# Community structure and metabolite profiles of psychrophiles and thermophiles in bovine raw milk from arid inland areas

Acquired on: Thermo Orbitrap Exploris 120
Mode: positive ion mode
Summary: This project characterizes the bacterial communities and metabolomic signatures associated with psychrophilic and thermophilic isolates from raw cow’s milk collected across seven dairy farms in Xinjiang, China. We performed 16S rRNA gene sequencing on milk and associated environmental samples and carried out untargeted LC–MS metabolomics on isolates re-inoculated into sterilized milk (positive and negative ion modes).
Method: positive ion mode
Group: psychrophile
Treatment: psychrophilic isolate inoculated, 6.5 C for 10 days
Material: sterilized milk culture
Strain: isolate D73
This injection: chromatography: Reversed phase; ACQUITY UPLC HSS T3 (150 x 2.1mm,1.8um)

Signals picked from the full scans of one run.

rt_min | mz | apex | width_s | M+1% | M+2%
3.73 | 308.8655 | 7.7e4 | 3 | - | -
3.73 | 288.8580 | 4.5e4 | 3 | - | -
3.74 | 432.2811 | 3.2e5 | 3 | 24 | 6
3.74 | 389.9233 | 1.8e5 | 12 | - | -
3.74 | 415.2547 | 6.0e4 | 3 | - | -
3.74 | 299.5333 | 5.9e4 | 4 | - | -
3.74 | 375.5824 | 5.2e4 | 2 | - | -
3.74 | 462.7940 | 4.8e4 | 3 | 43 | -
3.75 | 584.3812 | 1.9e5 | 10 | - | -
3.76 | 284.1862 | 3.3e5 | 3 | 35 | -
3.76 | 603.3417 | 1.6e5 | 2 | 34 | 37
3.76 | 390.2577 | 6.0e4 | 5 | - | -
3.76 | 567.3649 | 2.7e5 | 3 | 36 | 7
3.77 | 699.4069 | 2.5e5 | 3 | 37 | 11
3.77 | 292.9450 | 1.0e5 | 10 | - | -
3.77 | 584.8827 | 5.3e4 | 11 | - | -
3.77 | 356.2073 | 1.5e5 | 3 | 42 | -
3.77 | 711.4070 | 8.8e4 | 3 | 44 | -
3.78 | 743.4332 | 2.5e5 | 3 | 43 | 12
3.78 | 332.2003 | 1.3e5 | 3 | 51 | -
3.78 | 291.1941 | 1.0e5 | 3 | 38 | -
3.78 | 204.1961 | 9.5e4 | 2 | - | -
3.79 | 205.0865 | 2.4e5 | 4 | 23 | -
3.79 | 307.2071 | 1.4e5 | 3 | - | -
3.79 | 403.9298 | 7.8e4 | 9 | - | -
3.79 | 497.7968 | 5.7e4 | 3 | 77 | -
3.80 | 154.0420 | 8.5e4 | 3 | - | -
3.80 | 605.3909 | 7.0e4 | 10 | - | -
3.80 | 343.8787 | 5.4e4 | 3 | - | -
3.80 | 307.7087 | 5.1e4 | 3 | - | -
3.81 | 513.8097 | 3.8e5 | 5 | 62 | -
3.81 | 172.1124 | 1.5e5 | 6 | - | -
3.81 | 317.1967 | 1.4e5 | 6 | - | -
3.81 | 238.6624 | 5.3e4 | 6 | - | -
3.82 | 343.5444 | 1.6e5 | 4 | - | -
3.82 | 271.0606 | 4.6e4 | 6 | - | -
3.82 | 422.9275 | 4.6e4 | 8 | - | -
3.82 | 476.3073 | 3.1e5 | 3 | 23 | 5
3.82 | 303.4500 | 1.1e5 | 10 | - | -
3.83 | 459.2811 | 5.2e4 | 3 | - | -
3.83 | 491.7969 | 1.4e5 | 3 | 72 | -
3.83 | 317.4475 | 1.1e5 | 6 | - | -
3.83 | 328.7049 | 6.9e4 | 5 | 53 | -
3.84 | 111.1170 | 4.6e5 | 2 | 8 | -
3.84 | 303.1991 | 1.3e5 | 10 | 37 | -
3.84 | 422.5931 | 6.4e4 | 6 | - | -
3.84 | 404.2644 | 6.1e4 | 8 | 37 | -
3.84 | 535.8230 | 4.5e4 | 3 | - | -
3.84 | 462.2608 | 4.3e4 | 4 | - | -
3.84 | 996.6023 | 3.0e5 | 3 | 61 | 24
3.84 | 328.4543 | 1.2e5 | 6 | 25 | -
3.84 | 357.5513 | 1.1e5 | 3 | 59 | -
3.84 | 183.0919 | 2.1e5 | 3 | 11 | -
3.84 | 655.3992 | 8.5e4 | 9 | 66 | -
3.84 | 358.2226 | 7.4e4 | 3 | - | -
3.84 | 261.4984 | 6.9e4 | 2 | 45 | -
3.84 | 605.8928 | 6.3e4 | 9 | - | -
3.84 | 313.5371 | 4.4e4 | 3 | - | -
3.85 | 437.2687 | 8.7e4 | 7 | 79 | -
3.85 | 212.0948 | 7.6e4 | 2 | 27 | -
3.85 | 744.4368 | 6.7e4 | 6 | 31 | -
3.86 | 124.0871 | 3.6e5 | 7 | - | -
3.86 | 267.1806 | 4.8e4 | 6 | - | -
3.87 | 237.1701 | 9.3e4 | 7 | 14 | -
3.88 | 320.9515 | 3.6e5 | 9 | - | -
3.88 | 520.3337 | 2.7e5 | 2 | 20 | -
3.88 | 640.3939 | 2.4e5 | 8 | 81 | -
3.88 | 427.2651 | 2.3e5 | 8 | 73 | -
3.88 | 259.1521 | 1.4e5 | 7 | - | -
3.89 | 170.1179 | 4.7e5 | 3 | 10 | -
3.89 | 188.1285 | 1.6e5 | 2 | - | -
3.89 | 212.1186 | 6.3e4 | 2 | - | -
3.89 | 347.5476 | 2.8e5 | 4 | 64 | -
3.89 | 210.1105 | 1.9e5 | 2 | - | -
3.89 | 520.8178 | 1.4e5 | 4 | 49 | -
3.89 | 503.3071 | 5.1e4 | 3 | - | -
3.90 | 103.0755 | 2.5e5 | 1 | 13 | -
3.90 | 331.7074 | 7.3e4 | 4 | - | -
3.90 | 331.9582 | 5.9e4 | 8 | - | -
3.90 | 743.4332 | 1.4e5 | 6 | - | -
3.92 | 117.0912 | 2.5e5 | 2 | 8 | -
3.92 | 166.1440 | 7.9e4 | 2 | - | -
3.92 | 178.1230 | 4.7e4 | 4 | - | -
3.93 | 238.1079 | 1.2e5 | 2 | 12 | -
3.93 | 260.0899 | 8.5e4 | 2 | - | -
3.93 | 220.0973 | 6.1e4 | 2 | - | -
3.93 | 321.4529 | 6.0e4 | 8 | - | -
3.94 | 564.3600 | 2.2e5 | 2 | 29 | 9
3.94 | 394.2336 | 1.1e5 | 3 | 40 | -
3.94 | 174.1492 | 4.6e4 | 2 | - | -
3.95 | 323.9746 | 5.2e4 | 14 | - | -
3.95 | 258.0977 | 4.5e4 | 3 | - | -
3.95 | 102.0340 | 2.3e5 | 27 | - | -
3.95 | 735.4046 | 6.1e4 | 2 | 37 | -
3.96 | 460.2551 | 2.4e5 | 2 | 30 | -
3.96 | 112.0181 | 2.2e5 | 30 | - | -
3.96 | 356.9625 | 7.8e4 | 3 | - | -
3.96 | 749.3998 | 9.6e4 | 2 | 38 | 31
3.96 | 431.2959 | 4.4e4 | 19 | - | -
3.97 | 244.2276 | 5.2e4 | 4 | - | -
